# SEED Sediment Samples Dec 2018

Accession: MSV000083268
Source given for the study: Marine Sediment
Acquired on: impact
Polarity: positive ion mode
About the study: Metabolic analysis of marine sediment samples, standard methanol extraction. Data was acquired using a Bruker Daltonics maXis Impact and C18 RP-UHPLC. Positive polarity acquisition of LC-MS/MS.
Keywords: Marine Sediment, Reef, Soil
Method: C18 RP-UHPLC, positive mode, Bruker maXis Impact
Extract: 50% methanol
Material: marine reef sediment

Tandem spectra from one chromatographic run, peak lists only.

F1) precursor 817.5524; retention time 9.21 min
226.9474|1 786.4926|1 817.5531|100

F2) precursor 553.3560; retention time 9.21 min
80.9473|7 158.9613|16 184.8848|9 200.9485|6 216.9184|17
226.9476|19 242.8428|7 280.8911|6 550.6182|85 551.3683|11
551.6233|27 553.3564|100

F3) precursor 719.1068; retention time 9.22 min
158.9620|5 174.9510|9 184.8896|4 200.9496|7 226.9464|6
227.1986|12 242.8455|5 242.9365|11 252.8755|4 310.9240|16
320.8591|4 378.9075|4 446.9083|4 686.4539|6 686.9478|5
715.4221|4 717.4173|6 719.1049|100

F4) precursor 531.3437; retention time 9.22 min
158.9614|8 200.9485|16 226.9479|3 256.2638|3 528.3898|3
529.3695|2 531.3411|100

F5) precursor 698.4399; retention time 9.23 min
90.9752|1 158.9632|1 184.8853|1 226.9493|3 227.1972|3
228.1994|1 294.8632|1 307.2577|1 664.4392|1 674.7449|1
675.4155|1 695.4247|1 698.4402|100

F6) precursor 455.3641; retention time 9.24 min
80.9475|4 184.8864|18 455.3631|100

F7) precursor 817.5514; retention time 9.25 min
90.9759|4 158.9609|9 200.9468|11 216.9190|7 226.9489|19
310.9219|4 352.8938|6 354.8861|3 412.8432|4 704.4199|3
752.4847|4 752.9888|3 815.4872|4 817.5526|100

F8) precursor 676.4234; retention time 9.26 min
158.9600|1 200.9481|4 226.9467|1 227.1943|2 228.1983|1
336.9209|1 642.9167|1 674.7438|8 676.4236|100

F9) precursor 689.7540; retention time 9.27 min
90.9771|4 158.9594|7 200.9466|8 216.9180|12 218.9140|4
226.9484|23 352.8876|4 641.7295|7 654.4124|100 654.9131|77
655.4140|23 655.9213|6 671.0786|5 686.4447|33 686.9453|42
687.4498|18 687.9516|11 689.7535|55

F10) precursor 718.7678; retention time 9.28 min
158.9598|12 184.8858|12 200.9462|28 226.9494|26 252.8748|19
310.8331|16 310.9246|22 320.8624|11 378.9048|10 654.4154|53
654.9097|60 655.4363|16 674.7442|13 675.0806|19 686.4547|15
686.9393|13 716.4486|17 718.7669|100

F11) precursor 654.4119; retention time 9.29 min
227.1964|2 228.1991|1 654.4121|100

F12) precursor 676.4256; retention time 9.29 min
90.9742|3 158.9611|4 200.9480|49 208.8911|2 216.9207|5
226.9476|8 227.1963|3 268.9353|2 307.2614|2 336.9204|15
404.9061|4 642.4232|5 656.0760|2 656.3907|2 656.7403|3
674.4155|5 674.7456|33 676.4219|100

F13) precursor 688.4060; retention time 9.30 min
158.9612|3 216.9205|2 218.9146|2 226.9488|4 641.7264|2
654.4124|100 654.9135|73 655.4127|37 655.9206|8 656.4159|2
685.4304|4 685.9344|2 686.4444|39

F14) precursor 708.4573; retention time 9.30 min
158.9616|9 199.1645|25 200.9473|25 226.9450|10 227.1964|23
310.8315|6 336.9163|6 660.4036|4 676.4347|5 689.4172|17
689.7517|26 690.0857|9 690.7593|4 704.7729|10 705.0949|10
705.4374|6 706.9189|5 708.4572|100

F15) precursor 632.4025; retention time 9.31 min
226.9465|1 227.1980|2 612.3829|1 632.4019|100

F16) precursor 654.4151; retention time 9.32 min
158.9611|3 184.8870|1 185.8848|1 200.9518|3 216.9171|2
226.9485|2 227.2005|1 252.8712|4 310.9297|1 597.3644|1
612.0401|2 612.3758|4 620.4073|1 620.9061|1 631.0588|3
631.3915|2 651.3888|1 654.4134|100

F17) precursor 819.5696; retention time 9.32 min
90.9751|1 158.9612|4 200.9507|2 216.9201|3 218.9182|1
226.9491|7 336.9238|1 342.8672|1 352.8894|2 410.8499|1
420.8766|1 752.4811|2 753.0008|2 816.5480|1 817.5096|3
817.8264|1 818.0283|2 819.5686|100

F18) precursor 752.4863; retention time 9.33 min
158.9611|6 200.9491|2 216.9193|6 218.9169|3 226.9461|8
307.2575|7 308.2627|2 339.3194|4 342.8762|2 346.7877|2
352.8884|3 610.8839|2 632.4023|4 632.9049|4 749.4729|3
749.9796|2 750.4733|4 752.4847|100

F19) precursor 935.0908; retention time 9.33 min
90.9747|2 158.9618|6 200.9526|2 226.9486|7 307.2586|1
308.2635|1 320.8608|2 404.9180|1 430.9088|1 456.8316|1
462.8666|1 592.8097|1 660.7940|1 840.5366|1 907.1030|1
931.6230|4 932.6225|2 935.0887|100

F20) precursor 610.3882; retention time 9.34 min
200.9492|2 227.1972|2 610.3880|100

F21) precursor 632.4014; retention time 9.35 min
158.9601|2 200.9474|1 226.8740|1 226.9462|5 227.1981|2
294.8601|1 362.8513|1 532.8090|1 612.0504|1 612.3823|1
630.7207|1 632.4003|100

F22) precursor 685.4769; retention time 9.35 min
216.9185|2 218.9162|1 226.9496|1 610.3893|1 610.8757|1
660.0666|1 660.4006|2 660.7430|1 683.9237|1 685.4761|100

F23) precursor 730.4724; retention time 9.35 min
158.9602|5 184.8866|4 200.9493|12 216.9222|3 226.9480|14
252.8730|9 264.9237|3 320.8583|8 388.8432|7 456.8282|6
610.3892|17 610.8893|10 611.4023|5 698.4380|3 727.4460|5
727.9670|4 728.4607|9 730.4713|100

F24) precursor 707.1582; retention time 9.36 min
158.9601|2 174.9532|1 200.9490|5 216.9190|2 226.9464|2
227.9516|2 307.2563|2 339.3205|1 610.3843|4 610.8886|5
676.4204|7 676.9265|5 677.4333|2 677.9270|2 704.4333|2
704.7527|1 705.4381|4 707.1574|100

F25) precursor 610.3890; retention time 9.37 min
200.9491|3 227.1971|2 610.3886|100

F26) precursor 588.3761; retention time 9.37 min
227.1971|2 588.3758|100

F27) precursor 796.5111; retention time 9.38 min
158.9626|2 200.9481|1 216.9188|1 226.9490|3 307.2586|2
308.2678|1 320.8586|1 362.9171|1 386.8497|1 456.8324|1
588.3797|1 588.8729|1 589.3813|1 647.3870|15 647.8926|8
648.3918|5 648.8950|3 796.5103|100

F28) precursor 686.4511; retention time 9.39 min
158.9594|5 200.9482|13 216.9191|8 218.9183|6 226.9447|18
488.8880|5 540.8012|5 588.3754|100 588.8761|43 589.3716|17
654.4143|36 654.9225|19 655.4161|8 683.4358|6 683.9167|8
684.4297|9 686.4471|97

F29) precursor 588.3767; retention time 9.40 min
227.1977|2 588.3763|100

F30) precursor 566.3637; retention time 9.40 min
158.9607|1 226.9477|1 227.1978|1 566.3636|100
